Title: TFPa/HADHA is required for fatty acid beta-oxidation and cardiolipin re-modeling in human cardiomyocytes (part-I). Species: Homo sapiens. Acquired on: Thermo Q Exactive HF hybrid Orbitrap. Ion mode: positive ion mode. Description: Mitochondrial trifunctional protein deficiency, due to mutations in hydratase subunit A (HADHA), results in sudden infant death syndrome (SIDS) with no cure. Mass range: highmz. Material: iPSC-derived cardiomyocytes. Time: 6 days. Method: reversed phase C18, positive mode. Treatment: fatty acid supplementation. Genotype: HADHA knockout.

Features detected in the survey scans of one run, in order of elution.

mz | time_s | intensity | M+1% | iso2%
1750.586 | 666 | 5.5e4 | - | -
1697.548 | 666 | 3.8e4 | - | -
1795.635 | 666 | 1.2e5 | - | -
1857.550 | 666 | 9.3e4 | - | -
1736.515 | 666 | 6.9e4 | 47 | -
1890.491 | 666 | 6.4e4 | 59 | -
1946.448 | 666 | 5.4e4 | - | -
1740.871 | 666 | 3.8e4 | - | -
1749.577 | 667 | 2.3e5 | - | -
1828.524 | 667 | 2.2e5 | 121 | 110
1802.502 | 667 | 1.8e5 | - | -
1804.491 | 667 | 1.7e5 | - | -
1760.529 | 667 | 1.4e5 | 116 | 70
1786.539 | 667 | 1.3e5 | 113 | 74
1854.543 | 667 | 1.0e5 | 171 | -
1812.553 | 667 | 8.9e4 | - | -
1745.685 | 667 | 8.3e4 | - | -
1734.510 | 667 | 8.3e4 | - | -
1913.505 | 667 | 6.1e4 | - | -
1860.467 | 667 | 5.5e4 | 148 | -
1770.848 | 667 | 5.5e4 | 121 | 75
1766.893 | 667 | 4.2e4 | - | -
1974.463 | 667 | 4.1e4 | - | -
1806.502 | 667 | 3.8e4 | - | -
1724.584 | 667 | 3.7e4 | - | -
1886.480 | 668 | 6.4e4 | 143 | -
1838.569 | 668 | 5.8e4 | 115 | 74
1858.548 | 668 | 5.4e4 | - | -
1821.651 | 668 | 5.0e4 | - | -
1947.450 | 668 | 4.8e4 | 102 | -
1669.558 | 668 | 6.6e4 | 146 | 74
1880.559 | 668 | 5.3e4 | 141 | -
1883.563 | 668 | 4.8e4 | - | -
1912.502 | 668 | 4.4e4 | - | -
1696.558 | 669 | 1.4e5 | 61 | -
1843.661 | 669 | 1.4e5 | 131 | 88
1813.557 | 669 | 1.1e5 | 90 | 33
1889.489 | 669 | 8.4e4 | - | -
1914.507 | 669 | 7.5e4 | 78 | 55
1648.496 | 669 | 6.0e4 | 137 | 87
